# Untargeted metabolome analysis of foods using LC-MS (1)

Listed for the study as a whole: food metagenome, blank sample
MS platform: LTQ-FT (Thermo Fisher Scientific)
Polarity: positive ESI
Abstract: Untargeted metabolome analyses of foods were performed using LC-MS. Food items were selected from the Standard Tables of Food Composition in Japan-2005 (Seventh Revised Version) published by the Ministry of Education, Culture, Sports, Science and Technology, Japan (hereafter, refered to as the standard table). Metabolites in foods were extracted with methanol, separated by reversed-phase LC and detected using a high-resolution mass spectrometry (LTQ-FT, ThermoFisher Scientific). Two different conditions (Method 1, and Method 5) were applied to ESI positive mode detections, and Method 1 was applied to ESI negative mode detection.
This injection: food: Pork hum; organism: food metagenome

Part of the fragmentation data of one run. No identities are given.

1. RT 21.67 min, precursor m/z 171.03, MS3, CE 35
main peaks | 143.05

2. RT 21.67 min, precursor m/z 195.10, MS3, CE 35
main peaks | 167.07
other peaks | 97.13,98.00,124.97,166.11,178.22

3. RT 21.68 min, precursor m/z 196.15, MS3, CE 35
main peaks | 167.45,168.14
other peaks | 97.93,99.02,125.09,126.03

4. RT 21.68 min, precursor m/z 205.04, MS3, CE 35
main peaks | 71.45,97.75

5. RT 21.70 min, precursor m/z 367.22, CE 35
main peaks | 205.01,254.31
other peaks | 206.33,247.08,295.14,349.21

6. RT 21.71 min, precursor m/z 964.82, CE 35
main peaks | 489.18,620.14,950.00

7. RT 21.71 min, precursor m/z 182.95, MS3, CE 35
main peaks | 146.33,165.01

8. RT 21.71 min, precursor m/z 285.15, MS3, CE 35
main peaks | 165.97,212.07,240.03,257.15,268.19
other peaks | 109.87,137.98,159.06,224.33,267.14

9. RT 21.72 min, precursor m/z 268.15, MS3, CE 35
main peaks | 212.13
other peaks | 252.25

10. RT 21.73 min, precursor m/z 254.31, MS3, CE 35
main peaks | 194.06,195.03,209.05,237.14
other peaks | 156.14,218.83,219.95

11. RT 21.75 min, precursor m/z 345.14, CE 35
main peaks | 183.09,309.37,327.97
other peaks | 111.12,116.08,134.00,147.04,165.10,209.25,211.97,213.35,228.31,264.14,280.24,294.26,312.76,316.47,318.39,327.16,335.97,338.62

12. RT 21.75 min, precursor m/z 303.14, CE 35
main peaks | 285.10
other peaks | 109.85,137.86,156.07,257.21

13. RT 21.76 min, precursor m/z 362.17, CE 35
main peaks | 146.98,302.18,304.26,305.12,344.88,353.18,353.83
other peaks | 130.12,138.03,148.01,182.98,219.20,255.38,266.08,275.23,284.10,285.44,295.55,297.83,307.08,309.57,324.47,335.50,339.00,340.99

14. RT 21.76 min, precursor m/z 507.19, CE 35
main peaks | 183.07,282.94,326.62,344.85,393.97,403.05,470.40,475.40,498.94
other peaks | 345.56,390.90,471.54,489.51

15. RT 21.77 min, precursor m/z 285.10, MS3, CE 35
main peaks | 166.05,212.10,240.10,257.22,268.16
other peaks | 109.94,224.23,239.35,267.07

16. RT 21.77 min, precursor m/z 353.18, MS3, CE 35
main peaks | 274.66,288.64,295.74,302.16,303.18,304.24,326.65,344.20
other peaks | 284.12,314.32,330.25

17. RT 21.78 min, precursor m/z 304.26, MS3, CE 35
main peaks | 295.65
other peaks | 101.17,130.00,236.77,273.16,275.07,284.05,286.64,296.38

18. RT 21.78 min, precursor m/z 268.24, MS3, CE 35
main peaks | 212.05
other peaks | 252.12

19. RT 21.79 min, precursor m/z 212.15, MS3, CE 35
main peaks | 79.45,141.10,166.24,167.97

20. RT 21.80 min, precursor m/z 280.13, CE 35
main peaks | 133.05,262.17,263.12
other peaks | 120.02,245.05

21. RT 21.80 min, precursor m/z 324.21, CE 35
main peaks | 268.13
other peaks | 212.12

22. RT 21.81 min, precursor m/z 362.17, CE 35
main peaks | 304.44,344.34,345.06,352.87,353.74
other peaks | 130.16,169.71,183.29,213.04,228.97,251.32,273.95,279.00,281.29,284.29,286.52,302.27,303.12,310.90,326.21,331.11,338.60,350.00,354.44

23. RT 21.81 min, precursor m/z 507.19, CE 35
main peaks | 182.85,243.23,257.64,288.99,344.87,394.92,419.29,442.42,457.83,488.64
other peaks | 164.76,227.27,395.79,401.21,409.37,425.26,435.27,461.32

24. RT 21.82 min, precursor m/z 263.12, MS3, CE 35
main peaks | 119.94,235.06
other peaks | 148.23,217.20,218.98,245.95

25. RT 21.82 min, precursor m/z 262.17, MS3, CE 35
main peaks | 119.91,215.82,244.18,244.98

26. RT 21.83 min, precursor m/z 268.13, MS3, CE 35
main peaks | 212.14
other peaks | 149.19,252.21

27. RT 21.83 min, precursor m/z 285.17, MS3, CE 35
main peaks | 165.94,212.19,257.27,268.15
other peaks | 109.98,137.99,239.22,240.13,241.24,267.10

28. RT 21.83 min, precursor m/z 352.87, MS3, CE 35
main peaks | 275.32,304.31,309.77,339.29,344.15,345.04
other peaks | 111.14,129.96,295.26,296.18,297.00,317.31,321.88,322.96,330.43

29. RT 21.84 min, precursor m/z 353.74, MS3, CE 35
main peaks | 274.60,275.42,284.04,302.13,304.49,310.88,321.29,344.73
other peaks | 129.54,131.14

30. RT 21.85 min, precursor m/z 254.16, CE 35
main peaks | 194.07,195.09,237.21
other peaks | 212.13,220.12

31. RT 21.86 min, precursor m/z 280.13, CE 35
main peaks | 133.01,262.19,263.14
other peaks | 119.99,245.08

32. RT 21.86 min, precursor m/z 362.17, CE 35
main peaks | 284.12,295.64,301.98,304.33,353.12
other peaks | 146.97,186.85,189.10,211.19,251.27,258.32,274.22,275.29,276.23,305.32,306.29,309.18,309.84,321.21,322.34,328.05,334.31,344.29,345.10,353.82

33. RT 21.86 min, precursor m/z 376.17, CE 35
main peaks | 147.94,229.10,263.09,358.25
other peaks | 130.11,183.07,201.10,230.28,366.63,367.98

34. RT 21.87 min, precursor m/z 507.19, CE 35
main peaks | 344.84,374.27,409.43

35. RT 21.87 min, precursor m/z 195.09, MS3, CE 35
main peaks | 124.90,166.99
other peaks | 69.94,97.89

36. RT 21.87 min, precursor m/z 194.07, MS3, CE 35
main peaks | 166.15
other peaks | 69.98,97.07,176.14

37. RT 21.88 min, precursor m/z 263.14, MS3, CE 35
main peaks | 119.94,235.14
other peaks | 217.14,234.22,246.07

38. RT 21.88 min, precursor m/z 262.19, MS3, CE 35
main peaks | 119.92,234.11,244.01,245.22
other peaks | 142.03,150.03,166.94,167.96,175.03,203.17,213.07,214.37,216.06,239.00

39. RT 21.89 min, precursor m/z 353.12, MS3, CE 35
main peaks | 117.73,295.80,309.52,339.30,344.40

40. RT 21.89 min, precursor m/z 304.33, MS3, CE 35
main peaks | 295.87
other peaks | 197.51,213.70

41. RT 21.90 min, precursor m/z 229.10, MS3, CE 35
main peaks | 183.20,201.06
other peaks | 86.07,209.29

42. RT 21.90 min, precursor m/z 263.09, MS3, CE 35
main peaks | 216.92,227.17,245.00
other peaks | 199.05,228.10

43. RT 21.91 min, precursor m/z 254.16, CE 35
main peaks | 194.10,195.14,237.12
other peaks | 212.16,220.20

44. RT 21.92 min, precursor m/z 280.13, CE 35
main peaks | 132.95,262.21,263.07
other peaks | 119.92,235.04,245.05

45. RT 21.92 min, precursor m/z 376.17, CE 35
main peaks | 148.01,228.94,263.06,358.14
other peaks | 130.00,156.96,182.99,201.14,330.08,340.17,341.13

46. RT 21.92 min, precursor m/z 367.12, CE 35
main peaks | 204.98
other peaks | 203.23,206.11,254.13,318.04,349.16,351.49

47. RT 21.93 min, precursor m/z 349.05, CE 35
main peaks | 137.01,233.12,244.10,330.08,331.16
other peaks | 119.16,135.97,148.07,153.22,201.00,202.20,223.11,230.11,242.89,276.73,303.11,312.27,313.34,329.02,332.13

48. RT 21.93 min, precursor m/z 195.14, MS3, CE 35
main peaks | 167.10
other peaks | 98.04,125.02

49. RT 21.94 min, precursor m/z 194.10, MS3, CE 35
main peaks | 166.13
other peaks | 69.96,96.99,124.97,149.00,176.09,177.08

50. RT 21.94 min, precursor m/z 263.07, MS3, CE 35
main peaks | 119.97
other peaks | 217.13,235.10,245.95

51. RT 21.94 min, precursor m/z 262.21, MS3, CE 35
main peaks | 120.10,189.07,192.38,217.28,245.16
other peaks | 149.76,216.11,234.01,243.70
